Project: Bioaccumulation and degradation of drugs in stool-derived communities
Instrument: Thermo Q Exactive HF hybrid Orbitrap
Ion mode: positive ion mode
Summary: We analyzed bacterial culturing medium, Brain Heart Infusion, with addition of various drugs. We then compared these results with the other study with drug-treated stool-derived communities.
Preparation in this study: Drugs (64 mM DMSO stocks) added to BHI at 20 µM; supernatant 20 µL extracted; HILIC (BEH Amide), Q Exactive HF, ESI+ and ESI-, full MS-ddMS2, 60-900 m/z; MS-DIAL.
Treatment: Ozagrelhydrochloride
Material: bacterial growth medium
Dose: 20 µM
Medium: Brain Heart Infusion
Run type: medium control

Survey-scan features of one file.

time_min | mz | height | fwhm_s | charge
2.47 | 525.304 | 3.6e5 | 2 | -
2.48 | 286.176 | 4.2e6 | 2 | 1
2.48 | 378.202 | 4.1e6 | 3 | 1
2.48 | 411.260 | 3.9e6 | 3 | 1
2.48 | 181.097 | 3.3e6 | 2 | -
2.48 | 130.086 | 2.7e6 | 2 | -
2.48 | 472.277 | 1.9e6 | 3 | -
2.48 | 546.293 | 1.8e6 | 2 | 1
2.48 | 86.060 | 1.7e6 | 2 | -
2.48 | 187.108 | 1.7e6 | 2 | -
2.48 | 245.150 | 1.7e6 | 2 | -
2.48 | 373.245 | 1.7e6 | 3 | -
2.48 | 84.081 | 1.4e6 | 3 | -
2.48 | 449.239 | 1.4e6 | 3 | -
2.48 | 357.213 | 1.3e6 | 3 | 1
2.48 | 367.150 | 1.3e6 | 2 | -
2.48 | 103.087 | 1.3e6 | 2 | -
2.48 | 470.297 | 1.2e6 | 4 | -
2.48 | 698.408 | 1.1e6 | 3 | -
2.48 | 365.192 | 1.0e6 | 3 | -
2.48 | 158.081 | 8.5e5 | 2 | -
2.48 | 302.207 | 8.2e5 | 4 | -
2.48 | 359.229 | 7.9e5 | 3 | -
2.48 | 218.102 | 6.7e5 | 3 | -
2.48 | 201.123 | 6.4e5 | 2 | -
2.48 | 176.092 | 6.1e5 | 2 | -
2.48 | 147.090 | 5.7e5 | 2 | -
2.48 | 118.597 | 5.3e5 | 2 | -
2.48 | 226.082 | 4.7e5 | 3 | -
2.48 | 385.208 | 4.6e5 | 1 | -
2.48 | 254.113 | 4.6e5 | 3 | -
2.48 | 397.245 | 4.2e5 | 2 | -
2.48 | 312.192 | 4.2e5 | 3 | -
2.48 | 484.241 | 4.0e5 | 2 | -
2.48 | 238.107 | 3.8e5 | 1 | -
2.48 | 229.118 | 3.8e5 | 3 | -
2.48 | 382.197 | 3.8e5 | 1 | -
2.48 | 123.055 | 3.7e5 | 4 | -
2.48 | 506.298 | 3.6e5 | 3 | -
2.48 | 686.399 | 4.3e6 | 2 | 1
2.48 | 780.390 | 3.9e6 | 2 | 1
2.48 | 659.340 | 3.9e6 | 3 | 1
2.48 | 433.242 | 3.2e6 | 1 | -
2.48 | 245.161 | 2.6e6 | 2 | -
2.48 | 681.322 | 2.4e6 | 4 | -
2.48 | 245.124 | 1.8e6 | 2 | -
2.48 | 354.200 | 1.6e6 | 2 | -
2.48 | 328.139 | 1.4e6 | 3 | 1
2.48 | 262.119 | 1.2e6 | 2 | -
2.48 | 310.174 | 1.2e6 | 2 | -
2.48 | 141.066 | 1.1e6 | 3 | -
2.48 | 224.176 | 1.0e6 | 2 | -
2.48 | 183.113 | 8.9e5 | 3 | -
2.48 | 620.273 | 7.7e5 | 2 | -
2.48 | 720.391 | 7.5e5 | 1 | -
2.48 | 74.931 | 7.3e5 | 1 | -
2.48 | 156.077 | 7.0e5 | 1 | -
2.48 | 407.227 | 5.9e5 | 2 | -
2.48 | 446.261 | 5.7e5 | 3 | -
2.48 | 226.119 | 4.3e5 | 2 | -
2.49 | 225.121 | 3.1e6 | 3 | 1
2.49 | 551.300 | 2.1e6 | 2 | 2
2.49 | 696.367 | 1.6e6 | 1 | -
2.49 | 89.071 | 9.8e5 | 2 | -
2.49 | 311.121 | 7.4e5 | 1 | -
2.49 | 122.064 | 6.9e5 | 2 | -
2.49 | 588.303 | 4.4e5 | 2 | -
2.49 | 105.037 | 4.2e5 | 2 | -
2.50 | 243.134 | 1.7e6 | 4 | 1
2.50 | 708.380 | 1.5e6 | 2 | -
2.50 | 222.121 | 1.0e6 | 2 | -
2.50 | 134.113 | 8.8e5 | 2 | -
2.50 | 562.792 | 4.5e5 | 3 | -
2.50 | 194.022 | 4.0e5 | 2 | -
2.50 | 247.103 | 1.7e6 | 4 | -
2.50 | 525.267 | 1.4e6 | 3 | 1
2.50 | 245.090 | 7.0e5 | 2 | -
2.50 | 675.263 | 4.8e5 | 2 | 2
2.50 | 146.165 | 4.2e5 | 3 | -
2.51 | 547.249 | 1.4e6 | 3 | 1
2.51 | 124.087 | 1.4e6 | 6 | -
2.51 | 315.090 | 1.2e6 | 4 | -
2.51 | 607.275 | 1.1e6 | 2 | 2
2.51 | 259.103 | 9.5e5 | 3 | -
2.51 | 350.121 | 9.5e5 | 3 | -
2.51 | 641.269 | 8.8e5 | 2 | 2
2.51 | 201.087 | 7.2e5 | 3 | -
2.51 | 770.850 | 6.9e5 | 3 | -
2.51 | 267.072 | 6.9e5 | 2 | -
2.51 | 383.078 | 6.0e5 | 2 | -
2.51 | 335.059 | 5.5e5 | 2 | -
2.51 | 165.013 | 5.2e5 | 5 | -
2.51 | 709.256 | 5.0e5 | 2 | -
2.51 | 327.090 | 4.8e5 | 3 | -
2.51 | 798.351 | 3.8e5 | 2 | -
2.51 | 123.044 | 3.8e5 | 2 | -
2.51 | 372.103 | 3.5e5 | 2 | -
2.51 | 307.084 | 3.4e5 | 2 | -
2.51 | 565.982 | 3.4e5 | 2 | -
2.52 | 245.051 | 3.6e6 | 2 | 1
2.52 | 362.020 | 3.5e6 | 2 | 1
2.52 | 185.115 | 2.8e6 | 4 | 1
2.52 | 566.889 | 2.3e6 | 3 | -
2.52 | 294.032 | 2.2e6 | 2 | -
2.52 | 313.038 | 2.1e6 | 2 | -
2.52 | 381.026 | 1.9e6 | 2 | -
2.52 | 236.072 | 1.7e6 | 5 | -
2.52 | 165.055 | 1.1e6 | 3 | -
2.52 | 136.076 | 1.0e6 | 4 | -
2.52 | 176.066 | 9.8e5 | 4 | -
2.52 | 702.864 | 8.8e5 | 4 | -
2.52 | 430.008 | 8.7e5 | 2 | -
2.52 | 301.111 | 8.4e5 | 2 | -
2.52 | 705.950 | 6.6e5 | 2 | -
2.52 | 369.099 | 6.3e5 | 2 | -
2.52 | 569.231 | 6.2e5 | 2 | -
2.52 | 132.003 | 5.9e5 | 4 | -
2.52 | 703.304 | 5.9e5 | 3 | 1
2.52 | 838.838 | 5.8e5 | 3 | -
2.52 | 218.152 | 5.7e5 | 4 | -
2.52 | 449.013 | 5.5e5 | 2 | -
2.52 | 497.995 | 5.4e5 | 2 | -
2.52 | 773.937 | 5.2e5 | 2 | -
2.52 | 101.003 | 4.4e5 | 2 | -
2.52 | 105.043 | 4.4e5 | 4 | -
2.52 | 637.218 | 3.4e5 | 3 | -
2.52 | 498.901 | 4.3e6 | 3 | 1
2.52 | 501.988 | 3.1e6 | 2 | -
2.52 | 634.876 | 1.5e6 | 3 | -
2.52 | 569.975 | 1.4e6 | 2 | -
2.52 | 637.962 | 1.2e6 | 2 | -
2.52 | 437.086 | 9.6e5 | 2 | -
2.52 | 170.100 | 7.2e5 | 2 | -
2.52 | 505.073 | 5.7e5 | 2 | -
2.52 | 573.061 | 4.9e5 | 2 | -
2.52 | 523.212 | 4.8e5 | 3 | -
2.52 | 725.285 | 4.6e5 | 2 | -
2.52 | 841.924 | 4.5e5 | 2 | -
2.53 | 577.226 | 3.6e5 | 5 | -
2.54 | 126.137 | 2.6e6 | 3 | -
2.54 | 376.187 | 8.6e5 | 5 | 1
2.54 | 399.235 | 8.5e5 | 3 | -
2.54 | 345.101 | 8.4e5 | 4 | -
2.54 | 206.040 | 7.9e5 | 2 | -
2.54 | 381.062 | 7.8e5 | 2 | -
2.54 | 437.050 | 7.3e5 | 2 | -
2.54 | 331.085 | 6.7e5 | 2 | -
2.54 | 519.186 | 6.6e5 | 3 | -
2.54 | 296.158 | 6.3e5 | 5 | -
2.54 | 80.131 | 5.5e5 | 4 | -
2.54 | 338.119 | 4.9e5 | 3 | -
2.54 | 424.217 | 4.6e5 | 4 | -
2.54 | 449.050 | 4.4e5 | 2 | -
2.54 | 413.089 | 4.3e5 | 2 | -
2.54 | 252.096 | 3.7e5 | 4 | -
2.54 | 70.066 | 4.4e6 | 1 | -
2.54 | 146.118 | 4.4e6 | 3 | 1
2.54 | 148.034 | 4.2e6 | 3 | -
2.54 | 301.075 | 3.2e6 | 2 | -
2.54 | 499.177 | 1.9e6 | 3 | 1
2.54 | 445.963 | 1.7e6 | 2 | -
2.54 | 369.062 | 1.7e6 | 2 | -
2.54 | 255.132 | 1.6e6 | 5 | -
2.54 | 497.204 | 1.6e6 | 3 | 1
2.54 | 216.022 | 1.4e6 | 2 | -
2.54 | 180.074 | 1.4e6 | 3 | -
2.54 | 513.951 | 1.3e6 | 2 | -
2.54 | 521.160 | 1.2e6 | 3 | -
2.54 | 277.114 | 1.1e6 | 3 | -
2.54 | 313.075 | 1.1e6 | 2 | -
2.54 | 318.202 | 8.9e5 | 2 | -
2.54 | 284.009 | 8.7e5 | 2 | -
2.54 | 263.098 | 7.8e5 | 4 | -
2.54 | 491.250 | 6.9e5 | 3 | -
2.54 | 581.938 | 6.7e5 | 2 | -
2.54 | 555.245 | 6.5e5 | 6 | -
2.54 | 431.984 | 6.4e5 | 2 | -
2.54 | 234.153 | 6.2e5 | 4 | -
2.54 | 394.159 | 6.2e5 | 3 | -
2.54 | 398.128 | 5.6e5 | 3 | -
2.54 | 340.184 | 5.1e5 | 3 | -
2.54 | 541.168 | 5.0e5 | 3 | -
2.54 | 338.169 | 4.9e5 | 4 | -
2.54 | 648.264 | 4.8e5 | 4 | -
2.54 | 265.060 | 4.2e5 | 3 | -
2.54 | 351.997 | 4.1e5 | 2 | -
2.54 | 517.037 | 4.0e5 | 2 | -
2.54 | 274.027 | 3.8e5 | 3 | -
2.54 | 649.925 | 3.4e5 | 2 | -
2.55 | 377.976 | 3.3e6 | 2 | -
2.55 | 228.022 | 2.9e6 | 2 | -
2.55 | 296.009 | 2.4e6 | 2 | -
2.55 | 475.222 | 2.3e6 | 3 | 1
2.55 | 279.134 | 1.3e6 | 4 | -
2.55 | 88.048 | 1.0e6 | 4 | -
2.55 | 249.085 | 9.1e5 | 4 | -
2.55 | 274.176 | 8.4e5 | 4 | -
2.55 | 372.177 | 7.3e5 | 4 | -
2.55 | 215.040 | 7.3e5 | 3 | -
2.55 | 363.997 | 6.7e5 | 2 | -
